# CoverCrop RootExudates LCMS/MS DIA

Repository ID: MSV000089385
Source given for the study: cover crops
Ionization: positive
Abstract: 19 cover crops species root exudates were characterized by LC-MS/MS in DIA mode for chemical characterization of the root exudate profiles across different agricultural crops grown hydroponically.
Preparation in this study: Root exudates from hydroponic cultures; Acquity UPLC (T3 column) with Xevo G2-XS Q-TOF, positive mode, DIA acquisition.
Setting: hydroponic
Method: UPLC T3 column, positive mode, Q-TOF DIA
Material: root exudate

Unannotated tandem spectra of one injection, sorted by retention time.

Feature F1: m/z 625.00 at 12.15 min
strong (>30%): 583.391 583.893
medium (5-30%): 584.395 522.597 573.434 546.355 584.895 523.600 201.047 279.094
weak (<5%): 117.091 617.459 133.087 175.133 319.300 283.263 591.378 574.437 311.295 546.855 606.397 443.336 100.076

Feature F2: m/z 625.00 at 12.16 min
strong (>30%): 583.391 583.893 522.597
medium (5-30%): 584.394 523.601 573.434 546.356 201.047 584.896 279.094 606.395
weak (<5%): 617.461 133.087 117.091 283.263 175.134 311.295 546.857 574.437 100.076 606.896

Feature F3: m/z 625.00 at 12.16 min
strong (>30%): 583.392 583.894 522.598
medium (5-30%): 584.395 523.601 573.434 606.395 546.355 584.895 201.047 279.094 606.897
weak (<5%): 117.091 283.265 133.087 546.856 617.460 311.295 175.134 100.076 524.604 591.381

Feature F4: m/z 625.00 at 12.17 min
strong (>30%): 583.391 522.597 583.893
medium (5-30%): 523.601 584.393 606.395 573.434 606.895 546.356 584.893 279.093 201.047 133.087 546.856 117.091
weak (<5%): 283.264 607.399 524.604 311.295 617.462 582.381 175.134 591.379 100.076

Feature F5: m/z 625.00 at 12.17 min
strong (>30%): 583.392 522.597 583.893 523.601
medium (5-30%): 584.392 606.394 606.896 573.434 546.356 584.893 279.094 201.047 607.398 546.858 133.086 117.091
weak (<5%): 524.604 617.460 283.263 175.134 582.381 89.060 574.437 311.295 100.077 575.416

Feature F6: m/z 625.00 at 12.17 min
strong (>30%): 583.392 522.597 583.894 606.394 523.601 584.391
medium (5-30%): 606.896 546.356 584.890 573.434 607.396 279.093 546.856 201.046 133.086 524.605 117.091
weak (<5%): 175.133 617.460 582.380 585.390 614.381 283.264 89.060 529.407

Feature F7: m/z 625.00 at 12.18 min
strong (>30%): 583.392 522.598 583.893 606.395 584.390 606.897 523.601
medium (5-30%): 584.888 546.356 607.397 573.434 546.857 279.094 201.047 133.087 585.387 117.092 614.381 524.604 582.382
weak (<5%): 529.407 100.076 617.459 175.133 591.382 562.369

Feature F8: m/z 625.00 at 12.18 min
strong (>30%): 583.392 522.598 606.395 583.894 584.388 606.897
medium (5-30%): 523.602 584.887 607.398 546.355 573.434 279.094 546.858 201.047 585.387 562.370 614.380 133.086 529.408 117.091 582.385
weak (<5%): 100.077 524.605 614.884 175.133 607.900 89.059 617.463

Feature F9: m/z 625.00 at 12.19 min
strong (>30%): 583.392 606.395 584.386 522.598 583.894 606.897 584.886
medium (5-30%): 523.601 607.399 546.356 562.370 573.434 585.386 546.857 201.047 279.094 614.381 529.408 133.086 562.870 582.384 117.092 607.901
weak (<5%): 592.373 614.884 100.076 563.372 175.134 524.606 89.060

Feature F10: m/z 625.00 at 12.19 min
strong (>30%): 583.392 584.385 606.395 583.894 522.598 606.897 584.885
medium (5-30%): 562.369 523.601 607.398 546.355 585.386 562.871 573.434 546.858 201.047 279.094 529.408 614.381 133.087 582.383 592.370 117.092 563.372 607.900 547.359
weak (<5%): 100.076 175.133 614.884 585.887 89.060 177.113

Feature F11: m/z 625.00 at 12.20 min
strong (>30%): 584.384 583.392 606.395 583.894 584.885 522.598 606.897 562.369
medium (5-30%): 546.356 562.870 585.386 523.601 607.399 573.435 546.857 529.408 201.047 563.371 279.094 133.087 582.384 614.381 540.356 592.371 117.091
weak (<5%): 89.060 100.076 585.886 175.134 547.359 607.899 177.112 443.336

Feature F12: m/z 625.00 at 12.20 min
strong (>30%): 584.384 583.392 584.885 606.395 583.894 562.368 522.598 606.897
medium (5-30%): 562.871 546.356 585.386 523.601 529.408 563.372 607.398 573.434 546.857 540.356 279.094 201.047 133.086 540.857 582.386 592.370 117.092
weak (<5%): 585.887 614.380 100.076 89.060 592.873 547.362 175.134 582.886 439.317

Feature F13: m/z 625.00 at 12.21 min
strong (>30%): 584.384 583.392 562.368 584.884 583.893 562.870 606.394 522.598
medium (5-30%): 606.896 540.355 546.355 585.385 563.371 529.408 573.435 523.601 540.857 546.857 279.094 201.047 607.398 133.087 582.384 592.370 439.319 117.091 585.888
weak (<5%): 89.060 547.359 582.885 175.134 443.334

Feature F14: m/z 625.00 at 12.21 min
strong (>30%): 584.385 562.368 583.392 584.885 583.894 562.870 540.355 522.597
medium (5-30%): 606.396 546.356 540.857 563.372 585.386 529.408 606.897 546.858 573.435 279.094 201.047 439.319 133.087 523.602 582.385 518.344 592.370 117.091 541.358 487.326 607.399 100.076 242.248 570.356 89.060 530.412 547.360

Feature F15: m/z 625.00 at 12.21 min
strong (>30%): 562.369 583.392 584.385 562.870 540.356 583.894 584.885 540.858
medium (5-30%): 522.599 563.373 529.408 546.355 242.249 585.385 606.395 518.343 201.047 573.434 546.856 279.094 439.318 541.359 523.602 582.384 324.328 133.087 606.897 487.326 518.845 117.091 100.076 530.412 592.369 89.060
weak (<5%): 563.873

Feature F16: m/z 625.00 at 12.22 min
strong (>30%): 562.368 583.392 540.355 584.385 562.870 583.894 540.856 584.886 242.248
medium (5-30%): 529.408 546.356 522.598 518.342 563.371 324.327 541.358 201.047 573.434 279.094 546.858 518.844 439.318 585.385 487.328 133.086 582.383 523.601 117.092 100.076 530.411 606.396 570.355 124.087 547.360 443.336

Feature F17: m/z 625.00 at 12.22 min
strong (>30%): 540.355 562.369 583.392 540.858 562.871 242.248 583.894 584.388 518.342 324.327
medium (5-30%): 529.408 546.355 522.599 563.372 584.886 518.844 541.359 201.047 279.094 573.434 546.858 133.086 487.328 439.319 582.383 523.602 530.413 243.252 117.091 519.345 100.076 325.330 89.060 443.337

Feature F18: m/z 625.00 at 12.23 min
strong (>30%): 540.355 583.392 242.248 562.369 540.857 518.343 583.894 324.327 562.870 529.408
medium (5-30%): 518.844 584.389 546.356 522.597 541.359 563.372 279.094 487.329 201.047 546.858 584.889 496.329 573.433 519.347 582.382 133.086 243.252 325.329 100.076 530.411 117.091 443.336 523.602

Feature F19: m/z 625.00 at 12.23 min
strong (>30%): 540.356 242.248 518.343 583.392 540.857 324.327 562.369 518.844 583.894
medium (5-30%): 529.408 562.871 546.356 584.391 496.329 541.359 522.598 201.047 279.094 243.252 519.345 487.327 573.433 582.384 133.087 563.371 325.330 496.830 546.857 117.092 100.076 584.889 443.337 530.411 358.348 89.060 124.087

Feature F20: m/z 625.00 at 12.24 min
strong (>30%): 518.343 540.356 242.249 583.392 324.327 540.857 518.844 583.894 496.330 529.408
medium (5-30%): 562.368 546.356 522.598 541.359 201.047 584.393 496.831 519.346 279.094 562.871 487.325 582.384 243.251 325.330 133.086 573.434 546.857 100.076 530.411 563.371 443.336 117.092 89.060

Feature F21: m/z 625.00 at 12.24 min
strong (>30%): 518.343 242.248 540.356 583.392 518.843 496.329 324.327 540.857 529.408 583.894
medium (5-30%): 496.831 279.095 487.328 201.047 519.345 546.356 522.598 584.394 562.369 541.359 582.383 133.086 243.252 325.330 546.857 573.435 100.076 474.315 443.337 487.825 530.412 562.872 613.341

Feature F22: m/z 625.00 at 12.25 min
strong (>30%): 518.343 496.330 583.393 518.844 242.248 540.356 529.408 496.831 324.326 583.894
medium (5-30%): 540.858 279.095 487.325 201.047 546.356 519.345 522.598 474.316 584.397 133.087 582.383 100.076 497.333 573.434 530.412 124.087 613.342 541.361 487.826 117.091

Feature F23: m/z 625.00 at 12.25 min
strong (>30%): 518.343 496.329 583.392 518.845 496.832 529.407 242.248 583.893 540.356
medium (5-30%): 474.316 279.094 487.326 201.047 324.326 522.598 546.356 519.346 540.857 474.818 582.382 497.333 584.395 133.086 100.076 443.336 530.412 487.826 613.342 117.092 573.435 358.347 124.087

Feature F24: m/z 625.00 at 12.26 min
strong (>30%): 496.329 518.342 583.393 496.831 529.408 474.316 518.844
medium (5-30%): 279.094 487.327 201.047 583.894 474.817 522.598 497.334 242.248 582.381 540.354 546.355 133.087 100.076 573.436 487.826 519.347 324.327 530.412 358.347 443.336 584.396 613.343

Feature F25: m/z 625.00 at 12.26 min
strong (>30%): 496.330 474.317 529.409 496.831 583.392 518.342
medium (5-30%): 279.095 487.326 201.047 474.819 583.895 518.844 497.335 582.384 522.598 100.076 133.086 530.413 487.828 443.336 573.436 358.347 546.356 117.092 452.305 584.393

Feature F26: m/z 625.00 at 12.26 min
strong (>30%): 496.329 474.316 529.408 583.393 496.831 474.819 279.094 201.047 487.325 518.343
medium (5-30%): 583.893 452.305 100.076 582.381 522.599 497.333 518.844 133.087 487.826 573.436 562.407 443.335 475.319 358.346 530.411 117.091 485.383 124.087

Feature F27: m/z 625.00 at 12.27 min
strong (>30%): 474.316 496.329 529.407 474.818 583.391 279.094 487.326 201.047 496.831 452.302
medium (5-30%): 562.407 583.893 358.348 133.086 100.076 582.382 612.411 443.336 117.091 487.826 522.600 485.381 475.322 124.087 530.411 452.807 518.343 573.435

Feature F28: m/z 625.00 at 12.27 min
strong (>30%): 474.316 529.408 562.408 496.329 279.094 452.303 583.392 201.047 474.817 487.325
medium (5-30%): 583.892 496.831 358.347 485.381 100.077 612.410 133.086 522.599 582.381 452.805 599.450 124.088 443.335 475.319 487.825 612.915 563.410

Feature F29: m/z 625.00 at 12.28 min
strong (>30%): 474.316 529.407 562.407 201.046 452.303 279.094 583.391 474.818 487.324 612.410 485.380 496.328 583.894 452.805 358.346 100.076
medium (5-30%): 133.086 599.449 563.411 612.913 443.336 124.087 582.380 619.402 117.091 522.596

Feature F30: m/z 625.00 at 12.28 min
strong (>30%): 562.407 529.408 452.303 474.317 279.094 201.047 612.412 583.390 487.327 485.381 563.409 474.817 100.076 452.805 612.912 133.087 358.347
medium (5-30%): 443.337 599.449 583.894 619.405 582.379 522.599 124.087 117.091
